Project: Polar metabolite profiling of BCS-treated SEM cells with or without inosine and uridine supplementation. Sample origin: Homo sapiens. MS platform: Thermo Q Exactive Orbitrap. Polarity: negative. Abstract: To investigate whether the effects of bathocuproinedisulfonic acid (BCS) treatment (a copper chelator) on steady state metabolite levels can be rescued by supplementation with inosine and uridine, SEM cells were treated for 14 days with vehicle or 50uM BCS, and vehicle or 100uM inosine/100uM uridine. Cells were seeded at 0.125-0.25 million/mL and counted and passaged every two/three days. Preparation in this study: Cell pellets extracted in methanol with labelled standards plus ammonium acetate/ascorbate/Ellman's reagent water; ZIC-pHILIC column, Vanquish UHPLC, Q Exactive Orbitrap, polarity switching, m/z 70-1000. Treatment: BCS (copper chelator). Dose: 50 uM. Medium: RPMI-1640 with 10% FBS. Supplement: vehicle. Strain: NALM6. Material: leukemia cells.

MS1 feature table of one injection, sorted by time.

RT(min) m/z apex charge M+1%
9.26 231.051 5.1e5 - -
9.26 479.085 3.7e5 - -
9.26 601.070 2.9e5 - -
9.26 422.075 2.5e5 - -
9.26 216.020 2.4e5 - -
9.26 294.993 1.9e5 - -
9.26 589.025 1.1e5 - -
9.26 405.047 1.1e5 - -
9.28 384.050 1.6e6 - -
9.28 539.066 1.5e6 1 24
9.28 425.003 1.4e6 1 19
9.28 291.083 6.7e5 - -
9.28 129.016 5.6e5 - -
9.28 343.029 4.2e5 - -
9.28 461.024 3.5e5 - -
9.28 275.125 2.2e5 - -
9.28 539.000 2.1e5 - -
9.28 619.082 1.9e5 - -
9.29 191.030 8.8e5 - -
9.29 617.032 7.6e5 1 24
9.29 129.026 5.8e5 - -
9.29 599.020 4.3e5 1 34
9.29 635.042 3.9e5 - -
9.29 198.987 1.8e5 - -
9.29 505.031 1.7e5 - -
9.29 137.037 1.5e5 - -
9.29 284.268 1.3e5 - -
9.29 102.263 1.3e5 - -
9.29 144.031 1.2e5 - -
9.31 443.014 1.3e6 1 17
9.31 557.078 1.1e6 - -
9.31 131.025 8.4e5 - -
9.31 405.029 4.2e5 - -
9.31 520.990 3.5e5 - -
9.31 281.028 3.0e5 - -
9.31 235.046 2.0e5 - -
9.31 394.951 1.7e5 - -
9.33 131.000 1.2e6 - -
9.33 423.039 9.1e5 - -
9.33 441.050 8.1e5 - -
9.33 191.028 7.0e5 - -
9.33 147.037 6.1e5 - -
9.33 502.980 5.2e5 - -
9.33 361.039 3.3e5 - -
9.33 213.002 2.6e5 - -
9.33 173.017 2.4e5 - -
9.33 187.026 1.9e5 - -
9.35 140.013 1.4e6 - -
9.35 152.982 8.2e5 - -
9.35 441.069 6.1e5 - -
9.35 615.016 4.1e5 - -
9.35 208.047 3.2e5 - -
9.35 84.017 2.1e5 - -
9.35 191.039 2.0e5 - -
9.35 422.003 1.7e5 - -
9.35 397.043 1.7e5 - -
9.35 209.111 1.2e5 - -
9.37 129.016 6.1e5 - -
9.37 423.058 3.8e5 - -
9.37 191.090 3.0e5 - -
9.37 147.078 2.9e5 - -
9.37 129.027 2.9e5 - -
9.37 129.060 2.7e5 - -
9.37 294.083 2.3e5 - -
9.37 87.012 1.9e5 - -
9.37 280.943 1.9e5 - -
9.37 96.977 1.7e5 - -
9.37 336.327 1.3e5 - -
9.39 129.017 4.7e5 - -
9.39 504.008 3.3e5 - -
9.39 422.987 3.1e5 - -
9.39 455.084 2.7e5 - -
9.39 205.000 2.6e5 - -
9.39 128.981 2.4e5 - -
9.39 439.035 2.2e5 - -
9.39 256.236 2.1e5 - -
9.39 235.027 1.9e5 - -
9.39 77.013 1.1e5 - -
9.41 399.042 1.3e6 - -
9.41 417.052 1.2e6 1 14
9.41 555.063 3.4e5 - -
9.41 251.041 2.7e5 - -
9.41 421.039 2.0e5 - -
9.41 583.060 1.7e5 - -
9.41 518.975 1.7e5 - -
9.41 178.993 1.5e5 - -
9.41 108.005 1.4e5 - -
9.41 439.050 1.4e5 - -
9.41 377.072 1.4e5 - -
9.43 440.998 9.1e5 - -
9.43 152.990 5.7e5 - -
9.43 228.997 5.3e5 - -
9.43 233.011 4.9e5 - -
9.43 368.008 4.3e5 - -
9.43 119.000 3.4e5 - -
9.43 76.012 3.4e5 - -
9.43 437.018 3.1e5 - -
9.43 421.024 3.1e5 - -
9.43 129.040 1.8e5 - -
9.43 459.008 1.8e5 - -
9.43 350.975 1.4e5 - -
9.43 334.046 1.2e5 - -
9.43 343.078 1.1e5 - -
9.45 602.987 2.3e5 - -
9.45 233.031 1.6e5 - -
9.45 229.987 1.3e5 - -
9.45 135.058 1.1e5 - -
9.45 143.073 1.1e5 - -
9.45 131.017 1.1e5 - -
9.47 415.037 1.5e6 1 18
9.47 312.060 4.6e5 - -
9.47 189.022 3.3e5 - -
9.47 129.032 2.2e5 - -
9.47 163.018 2.1e5 - -
9.47 169.009 1.8e5 - -
9.47 232.015 1.6e5 - -
9.47 184.026 1.4e5 - -
9.47 149.029 1.3e5 - -
9.47 115.041 1.2e5 - -
9.47 101.004 1.0e5 - -
9.47 186.954 1.0e5 - -
9.47 102.020 1.0e5 - -
9.49 229.012 6.9e5 - -
9.49 372.003 3.6e5 - -
9.49 261.109 3.3e5 - -
9.49 279.947 2.9e5 - -
9.49 263.041 2.0e5 - -
9.49 400.045 1.8e5 - -
9.49 285.025 1.7e5 - -
9.49 129.059 1.3e5 - -
9.49 208.987 1.3e5 - -
9.49 151.005 8.1e4 - -
9.51 130.089 1.7e5 - -
9.51 351.093 1.7e5 - -
9.51 363.056 1.1e5 - -
9.51 227.202 9.9e4 - -
9.51 427.027 7.4e4 - -
9.51 189.041 7.3e4 - -
9.53 288.996 7.9e5 - -
9.53 100.040 7.0e5 - -
9.53 307.007 6.6e5 - -
9.53 304.991 2.9e5 - -
9.53 458.040 1.4e5 - -
9.53 445.017 1.3e5 - -
9.53 319.048 1.3e5 - -
9.53 248.973 1.1e5 - -
9.53 326.188 9.7e4 - -
9.54 467.045 2.5e5 - -
9.54 451.051 2.3e5 - -
9.54 469.060 2.2e5 - -
9.54 86.025 2.0e5 - -
9.54 197.997 1.2e5 - -
9.54 312.172 1.1e5 - -
9.54 417.066 1.0e5 - -
9.56 440.072 3.0e5 - -
9.56 223.025 1.8e5 - -
9.56 174.965 1.6e5 - -
9.56 81.046 1.3e5 - -
9.56 129.060 1.2e5 - -
9.56 511.963 9.6e4 - -
9.56 422.004 9.4e4 - -
9.56 213.988 9.0e4 - -
9.58 492.942 3.7e5 - -
9.58 482.081 2.1e5 - -
9.58 310.979 1.6e5 - -
9.58 174.948 1.4e5 - -
9.58 182.060 1.1e5 - -
9.58 212.998 8.9e4 - -
9.58 203.021 8.7e4 - -
9.58 242.031 8.6e4 - -
9.60 201.005 1.5e6 1 9
9.60 380.052 3.5e5 - -
9.60 453.993 3.5e5 - -
9.60 382.052 2.0e5 - -
9.60 175.036 1.9e5 - -
9.60 148.995 1.2e5 - -
9.60 145.052 1.0e5 - -
9.60 367.070 1.0e5 - -
9.60 410.959 8.9e4 - -
9.60 189.005 8.3e4 - -
9.60 278.998 7.8e4 - -
9.62 333.059 1.3e6 1 15
9.62 78.959 1.1e6 - -
9.62 103.004 1.1e6 - -
9.62 88.988 7.3e5 - -
9.62 384.081 4.2e5 - -
9.62 176.937 2.9e5 - -
9.62 279.036 2.6e5 - -
9.62 154.982 2.2e5 - -
9.62 112.005 1.8e5 - -
9.62 406.043 1.7e5 - -
9.62 276.987 1.2e5 - -
9.62 154.063 8.1e4 - -
9.64 194.998 7.6e5 - -
9.64 356.999 1.8e5 - -
9.64 197.978 1.4e5 - -
9.64 118.953 1.2e5 - -
9.64 88.040 1.1e5 - -
9.64 330.953 1.0e5 - -
9.64 230.968 8.7e4 - -
